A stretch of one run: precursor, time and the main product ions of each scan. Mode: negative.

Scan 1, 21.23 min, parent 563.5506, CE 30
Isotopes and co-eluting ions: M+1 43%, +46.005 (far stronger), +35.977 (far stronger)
peaks <- data.frame(mz = c(100.102, 107.981, 197.180, 266.753, 297.291, 320.349, 325.321, 360.380, 563.555),
  intensity = c(11.2, 11.6, 12.3, 13.7, 46.5, 12.5, 66.8, 15.7, 100.0))

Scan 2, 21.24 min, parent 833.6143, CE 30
peaks <- data.frame(mz = c(78.959, 168.043, 281.248, 282.252, 283.264, 773.655),
  intensity = c(74.0, 85.7, 14.9, 7.7, 6.6, 100.0))

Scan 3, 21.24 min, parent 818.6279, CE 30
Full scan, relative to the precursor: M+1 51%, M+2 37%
peaks <- data.frame(mz = c(78.959, 112.153, 113.052, 168.043, 197.001, 294.908, 311.296, 335.732, 352.324, 435.747, 627.261, 633.911, 758.610, 818.618),
  intensity = c(59.8, 43.4, 42.3, 60.1, 42.0, 51.9, 52.8, 42.7, 41.3, 47.2, 46.2, 49.1, 100.0, 52.9))

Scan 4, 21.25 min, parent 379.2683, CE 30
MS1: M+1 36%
peaks <- data.frame(mz = c(56.281, 57.764, 68.140, 68.854, 100.687, 135.757, 138.335, 162.286, 170.699, 311.169, 333.263),
  intensity = c(12.4, 11.1, 12.2, 14.1, 13.4, 15.3, 13.9, 13.3, 14.0, 100.0, 25.5))

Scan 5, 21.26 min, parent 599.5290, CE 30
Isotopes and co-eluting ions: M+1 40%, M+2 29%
peaks <- data.frame(mz = c(61.988, 133.898, 190.087, 206.924, 327.839, 365.228),
  intensity = c(77.2, 80.0, 100.0, 76.5, 84.4, 86.5))

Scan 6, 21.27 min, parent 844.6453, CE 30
peaks <- data.frame(mz = c(61.988, 78.959, 168.043, 281.248, 339.327, 785.655),
  intensity = c(15.3, 70.8, 84.3, 8.6, 22.5, 100.0))

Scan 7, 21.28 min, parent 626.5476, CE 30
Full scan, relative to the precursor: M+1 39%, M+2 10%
peaks <- data.frame(mz = c(61.988),
  intensity = c(100.0))

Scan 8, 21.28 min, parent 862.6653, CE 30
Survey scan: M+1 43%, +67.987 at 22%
peaks <- data.frame(mz = c(61.988, 78.959, 168.043, 785.651),
  intensity = c(100.0, 7.9, 10.2, 10.4))

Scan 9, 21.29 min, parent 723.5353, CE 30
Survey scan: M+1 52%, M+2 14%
peaks <- data.frame(mz = c(115.921, 158.975),
  intensity = c(100.0, 40.6))

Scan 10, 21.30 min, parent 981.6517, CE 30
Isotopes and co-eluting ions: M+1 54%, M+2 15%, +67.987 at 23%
peaks <- data.frame(mz = c(112.985, 113.016, 168.043, 371.812, 391.017, 437.882, 750.585, 785.642, 819.014),
  intensity = c(100.0, 5.3, 5.2, 4.8, 4.8, 5.6, 5.5, 6.2, 5.5))

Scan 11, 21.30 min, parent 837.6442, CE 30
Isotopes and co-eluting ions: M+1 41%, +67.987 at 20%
peaks <- data.frame(mz = c(78.959, 168.043, 233.804, 311.707, 480.771, 785.652, 786.665, 787.656),
  intensity = c(85.0, 100.0, 4.4, 5.4, 4.8, 78.7, 10.3, 41.5))

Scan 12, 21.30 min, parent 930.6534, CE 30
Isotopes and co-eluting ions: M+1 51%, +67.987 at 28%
peaks <- data.frame(mz = c(61.988, 78.959, 123.890, 124.852, 129.976, 168.043, 433.871, 470.894, 609.897, 705.720, 786.647, 810.146),
  intensity = c(100.0, 4.2, 4.5, 4.2, 55.2, 8.8, 4.8, 5.3, 5.0, 5.6, 9.0, 5.6))

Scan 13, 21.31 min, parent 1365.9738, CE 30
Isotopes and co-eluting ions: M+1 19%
peaks <- data.frame(mz = c(151.807, 520.486, 804.438, 915.022),
  intensity = c(72.4, 100.0, 90.5, 88.8))

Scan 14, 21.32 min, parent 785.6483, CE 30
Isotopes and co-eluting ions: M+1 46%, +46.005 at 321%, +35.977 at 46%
peaks <- data.frame(mz = c(63.094, 78.959, 168.043, 263.085, 498.508, 553.340, 568.548, 588.107, 785.653),
  intensity = c(6.1, 100.0, 75.8, 7.2, 8.6, 8.8, 9.3, 9.0, 77.5))

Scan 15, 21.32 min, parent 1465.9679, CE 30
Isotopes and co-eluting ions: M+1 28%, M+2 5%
peaks <- data.frame(mz = c(76.966, 250.252, 320.808, 599.810, 653.008, 717.388),
  intensity = c(87.7, 83.1, 100.0, 84.4, 78.9, 95.7))

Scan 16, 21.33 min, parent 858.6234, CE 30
peaks <- data.frame(mz = c(78.959, 152.996, 168.043, 281.248, 353.342, 489.334, 771.587, 797.644, 798.518, 798.656),
  intensity = c(100.0, 11.8, 93.3, 14.6, 25.8, 4.9, 10.9, 25.2, 4.4, 83.3))

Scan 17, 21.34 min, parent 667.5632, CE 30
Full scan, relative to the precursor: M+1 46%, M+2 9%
peaks <- data.frame(mz = c(61.988, 91.805),
  intensity = c(100.0, 6.0))

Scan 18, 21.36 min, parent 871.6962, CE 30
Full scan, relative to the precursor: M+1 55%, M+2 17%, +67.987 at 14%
peaks <- data.frame(mz = c(61.988, 67.011, 69.928, 70.096, 78.959, 117.856, 168.043, 715.638, 811.667),
  intensity = c(94.5, 5.0, 5.4, 4.9, 99.0, 7.0, 95.4, 6.5, 100.0))

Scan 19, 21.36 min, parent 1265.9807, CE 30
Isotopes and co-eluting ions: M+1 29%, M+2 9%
peaks <- data.frame(mz = c(81.874, 99.905, 125.051, 274.813, 311.140, 347.976, 396.314, 411.138, 694.212, 733.769),
  intensity = c(61.2, 79.1, 76.8, 95.0, 76.1, 85.3, 73.5, 85.1, 100.0, 79.1))

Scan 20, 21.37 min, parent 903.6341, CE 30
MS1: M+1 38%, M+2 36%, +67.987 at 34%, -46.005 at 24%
peaks <- data.frame(mz = c(92.106, 92.925, 102.957, 135.083, 165.024, 189.174, 295.012, 400.008, 411.058),
  intensity = c(12.3, 11.7, 100.0, 11.6, 12.6, 12.2, 12.5, 13.7, 12.8))

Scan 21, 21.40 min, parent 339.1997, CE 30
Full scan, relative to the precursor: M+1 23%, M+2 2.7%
peaks <- data.frame(mz = c(98.955, 183.012, 212.004, 339.200),
  intensity = c(0.8, 7.6, 0.7, 100.0))

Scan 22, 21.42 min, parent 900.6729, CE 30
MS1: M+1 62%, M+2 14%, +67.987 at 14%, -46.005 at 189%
peaks <- data.frame(mz = c(56.962, 62.037, 64.059, 103.939, 112.986, 128.066, 279.233, 353.342, 625.580, 808.871, 840.642),
  intensity = c(4.1, 5.1, 5.2, 5.1, 24.1, 5.8, 100.0, 33.4, 6.4, 7.2, 12.7))

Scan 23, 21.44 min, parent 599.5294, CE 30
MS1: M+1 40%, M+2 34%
peaks <- data.frame(mz = c(61.988, 67.063, 81.018, 130.114, 183.945, 204.243, 255.203),
  intensity = c(100.0, 10.8, 14.3, 13.0, 14.1, 13.0, 14.1))

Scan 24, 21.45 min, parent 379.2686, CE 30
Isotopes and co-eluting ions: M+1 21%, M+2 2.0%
peaks <- data.frame(mz = c(206.885, 278.319, 311.168, 322.730, 333.264),
  intensity = c(11.8, 13.0, 100.0, 12.8, 15.3))

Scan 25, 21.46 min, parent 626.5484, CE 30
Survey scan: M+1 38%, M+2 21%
peaks <- data.frame(mz = c(61.988),
  intensity = c(100.0))

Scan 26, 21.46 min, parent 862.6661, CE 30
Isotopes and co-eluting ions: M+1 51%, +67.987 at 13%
peaks <- data.frame(mz = c(61.988, 78.959, 168.043, 283.264, 311.296, 785.654, 862.664),
  intensity = c(100.0, 15.8, 12.6, 9.6, 11.7, 16.5, 5.5))

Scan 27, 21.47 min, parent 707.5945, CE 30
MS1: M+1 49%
peaks <- data.frame(mz = c(61.988),
  intensity = c(100.0))

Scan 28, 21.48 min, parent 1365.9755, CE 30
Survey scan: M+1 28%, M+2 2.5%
peaks <- data.frame(mz = c(55.898, 73.027, 88.957, 328.794, 531.620, 766.669, 1128.376),
  intensity = c(64.1, 66.2, 66.2, 77.0, 92.9, 89.2, 100.0))

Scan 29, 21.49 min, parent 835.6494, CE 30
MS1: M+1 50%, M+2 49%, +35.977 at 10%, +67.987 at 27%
peaks <- data.frame(mz = c(78.959, 152.995, 168.043, 283.265, 336.334, 336.829, 785.655),
  intensity = c(100.0, 8.2, 98.8, 39.1, 7.3, 8.0, 91.4))

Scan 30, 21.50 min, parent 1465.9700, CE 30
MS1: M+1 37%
peaks <- data.frame(mz = c(279.233, 747.107, 1041.452, 1115.215, 1441.695),
  intensity = c(98.8, 81.2, 89.2, 100.0, 88.0))

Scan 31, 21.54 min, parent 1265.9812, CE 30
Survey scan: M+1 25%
peaks <- data.frame(mz = c(97.971, 110.992, 202.902, 243.295, 344.194, 502.046, 846.348),
  intensity = c(64.2, 68.5, 80.5, 92.7, 100.0, 85.1, 88.1))

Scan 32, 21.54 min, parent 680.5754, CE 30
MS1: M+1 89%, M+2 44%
peaks <- data.frame(mz = c(61.988, 87.009, 110.140, 125.033, 162.049, 163.989, 188.005, 214.206, 554.135, 598.474),
  intensity = c(100.0, 35.7, 16.1, 15.8, 15.7, 16.1, 17.6, 19.8, 21.6, 21.2))

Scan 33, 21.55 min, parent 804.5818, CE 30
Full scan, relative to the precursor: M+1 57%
peaks <- data.frame(mz = c(115.921, 158.975, 255.232, 281.248),
  intensity = c(100.0, 39.6, 4.6, 9.0))

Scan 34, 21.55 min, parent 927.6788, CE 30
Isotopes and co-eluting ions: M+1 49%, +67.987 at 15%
peaks <- data.frame(mz = c(65.910, 112.985, 138.102, 235.941, 454.326, 565.014, 580.872, 610.437),
  intensity = c(6.9, 100.0, 8.2, 7.3, 8.9, 8.6, 9.4, 9.6))

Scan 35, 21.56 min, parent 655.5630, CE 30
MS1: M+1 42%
peaks <- data.frame(mz = c(61.988),
  intensity = c(100.0))

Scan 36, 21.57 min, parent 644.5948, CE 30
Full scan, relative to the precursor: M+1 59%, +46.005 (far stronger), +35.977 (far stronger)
peaks <- data.frame(mz = c(290.175, 314.892, 347.331, 390.374, 503.938, 528.313, 584.109, 612.568, 644.593),
  intensity = c(9.5, 9.7, 12.3, 100.0, 9.4, 9.7, 9.5, 12.2, 81.3))

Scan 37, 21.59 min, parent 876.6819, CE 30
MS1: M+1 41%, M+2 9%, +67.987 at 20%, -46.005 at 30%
peaks <- data.frame(mz = c(61.988, 78.959, 81.043, 97.135, 143.986, 168.043, 278.872, 331.264, 483.923, 799.664),
  intensity = c(100.0, 6.8, 6.9, 6.5, 6.3, 9.3, 7.2, 13.4, 6.8, 8.2))

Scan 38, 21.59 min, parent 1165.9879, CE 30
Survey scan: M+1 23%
peaks <- data.frame(mz = c(56.993, 78.959, 152.996, 247.772, 255.233, 285.773, 314.756, 431.932, 830.756, 977.753, 1114.610),
  intensity = c(9.4, 10.1, 100.0, 9.1, 19.1, 10.0, 11.3, 9.4, 12.1, 12.0, 12.2))

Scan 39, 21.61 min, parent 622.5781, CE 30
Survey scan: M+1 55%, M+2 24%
peaks <- data.frame(mz = c(100.043, 121.018, 133.159, 222.136, 349.217, 405.043, 445.934),
  intensity = c(75.3, 75.0, 85.0, 83.8, 95.3, 90.7, 100.0))

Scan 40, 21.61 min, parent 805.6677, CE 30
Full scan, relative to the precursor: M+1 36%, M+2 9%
peaks <- data.frame(mz = c(115.921, 116.921, 142.087, 158.975, 186.077),
  intensity = c(42.6, 7.1, 4.1, 18.4, 100.0))

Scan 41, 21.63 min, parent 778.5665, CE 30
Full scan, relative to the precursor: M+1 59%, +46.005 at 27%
peaks <- data.frame(mz = c(115.921, 158.975, 331.264),
  intensity = c(100.0, 33.8, 10.4))

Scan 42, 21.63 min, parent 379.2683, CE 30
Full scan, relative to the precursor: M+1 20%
peaks <- data.frame(mz = c(62.025, 69.985, 103.015, 109.020, 311.168, 333.265),
  intensity = c(13.0, 12.1, 11.5, 14.9, 100.0, 14.3))

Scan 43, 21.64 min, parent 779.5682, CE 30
peaks <- data.frame(mz = c(115.921, 116.921, 142.087, 158.975, 186.077),
  intensity = c(45.3, 9.5, 7.3, 15.9, 100.0))

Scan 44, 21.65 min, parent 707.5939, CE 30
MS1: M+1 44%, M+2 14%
peaks <- data.frame(mz = c(61.988, 112.986),
  intensity = c(100.0, 4.2))

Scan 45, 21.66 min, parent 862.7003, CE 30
peaks <- data.frame(mz = c(61.988, 78.959, 80.963, 168.043, 169.046, 170.048, 255.233, 283.264, 311.295, 339.327, 441.215, 801.671, 802.667),
  intensity = c(28.0, 100.0, 6.0, 79.2, 8.2, 18.8, 69.7, 88.5, 92.7, 36.4, 5.2, 23.7, 97.5))

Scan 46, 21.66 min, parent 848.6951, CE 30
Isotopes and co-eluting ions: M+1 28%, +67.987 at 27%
peaks <- data.frame(mz = c(61.988, 78.959, 125.915, 132.880, 168.043, 214.006, 787.659, 788.670, 799.665),
  intensity = c(38.1, 100.0, 6.2, 5.5, 98.8, 5.8, 8.2, 96.1, 26.0))

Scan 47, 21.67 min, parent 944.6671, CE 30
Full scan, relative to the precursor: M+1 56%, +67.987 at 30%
peaks <- data.frame(mz = c(61.988, 129.976, 168.043, 325.182, 339.390, 534.586, 575.722, 626.844),
  intensity = c(100.0, 46.8, 8.4, 29.4, 4.2, 5.4, 4.5, 4.6))

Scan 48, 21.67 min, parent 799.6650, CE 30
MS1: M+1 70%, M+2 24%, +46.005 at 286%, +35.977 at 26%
peaks <- data.frame(mz = c(78.959, 168.043, 283.266, 304.272, 535.190, 590.598, 636.124, 679.769, 734.690, 799.668),
  intensity = c(81.2, 78.2, 11.8, 9.7, 10.8, 11.4, 10.3, 11.1, 12.2, 100.0))

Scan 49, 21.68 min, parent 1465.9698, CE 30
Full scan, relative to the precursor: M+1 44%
peaks <- data.frame(mz = c(99.947, 162.143, 377.706, 807.074, 1190.171, 1213.563),
  intensity = c(62.6, 64.0, 73.5, 91.7, 100.0, 87.5))

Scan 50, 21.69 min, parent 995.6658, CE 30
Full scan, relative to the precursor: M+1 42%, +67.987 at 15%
peaks <- data.frame(mz = c(99.992, 112.986, 136.156, 180.973, 494.824, 532.509, 605.229, 750.875),
  intensity = c(4.8, 100.0, 5.0, 8.2, 6.8, 6.0, 5.6, 6.1))

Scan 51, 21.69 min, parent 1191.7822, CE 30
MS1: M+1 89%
peaks <- data.frame(mz = c(78.959, 152.996, 167.800, 255.137, 281.247, 283.264, 285.174, 366.724, 574.583, 961.753, 1020.108),
  intensity = c(14.5, 100.0, 5.7, 6.2, 12.9, 37.7, 5.6, 5.9, 7.4, 6.7, 9.5))

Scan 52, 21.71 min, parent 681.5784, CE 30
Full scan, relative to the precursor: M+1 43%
peaks <- data.frame(mz = c(61.988),
  intensity = c(100.0))

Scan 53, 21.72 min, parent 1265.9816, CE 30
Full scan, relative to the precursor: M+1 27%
peaks <- data.frame(mz = c(94.001, 114.960, 116.912, 313.158, 543.008, 557.189, 621.976, 1206.703),
  intensity = c(76.3, 77.3, 70.0, 84.3, 77.1, 89.4, 78.9, 100.0))

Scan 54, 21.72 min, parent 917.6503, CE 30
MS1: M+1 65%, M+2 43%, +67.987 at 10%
peaks <- data.frame(mz = c(102.957, 146.821, 244.035, 259.168, 265.251),
  intensity = c(100.0, 8.1, 8.2, 8.5, 8.5))

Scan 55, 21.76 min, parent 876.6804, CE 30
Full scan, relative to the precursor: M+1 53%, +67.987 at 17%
peaks <- data.frame(mz = c(61.988, 78.959, 168.043, 799.669),
  intensity = c(100.0, 7.5, 6.7, 9.7))

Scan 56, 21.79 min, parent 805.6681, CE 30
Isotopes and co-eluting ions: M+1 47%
peaks <- data.frame(mz = c(115.921, 124.077, 142.087, 186.077, 352.416),
  intensity = c(6.0, 4.2, 7.3, 100.0, 4.2))

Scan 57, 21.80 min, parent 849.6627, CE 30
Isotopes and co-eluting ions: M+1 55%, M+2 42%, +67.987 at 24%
peaks <- data.frame(mz = c(78.959, 168.043, 799.669),
  intensity = c(73.5, 84.3, 100.0))

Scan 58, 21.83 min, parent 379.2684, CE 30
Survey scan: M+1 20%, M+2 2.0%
peaks <- data.frame(mz = c(53.978, 118.919, 118.945, 256.938, 311.168, 333.264),
  intensity = c(10.9, 14.1, 12.4, 12.6, 100.0, 55.9))

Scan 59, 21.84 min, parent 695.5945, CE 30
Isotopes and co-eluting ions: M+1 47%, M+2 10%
peaks <- data.frame(mz = c(61.988),
  intensity = c(100.0))

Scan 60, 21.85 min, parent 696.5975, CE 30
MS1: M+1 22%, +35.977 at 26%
peaks <- data.frame(mz = c(61.988),
  intensity = c(100.0))

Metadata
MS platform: Thermo Q Exactive Orbitrap
Method: negative mode
Run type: pooled QC
Run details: chromatography: Reversed phase; Imtakt Cadenza CD-C18 (150 x 2.1mm, 3um); treatment: Control Diet; material: Heart
Study: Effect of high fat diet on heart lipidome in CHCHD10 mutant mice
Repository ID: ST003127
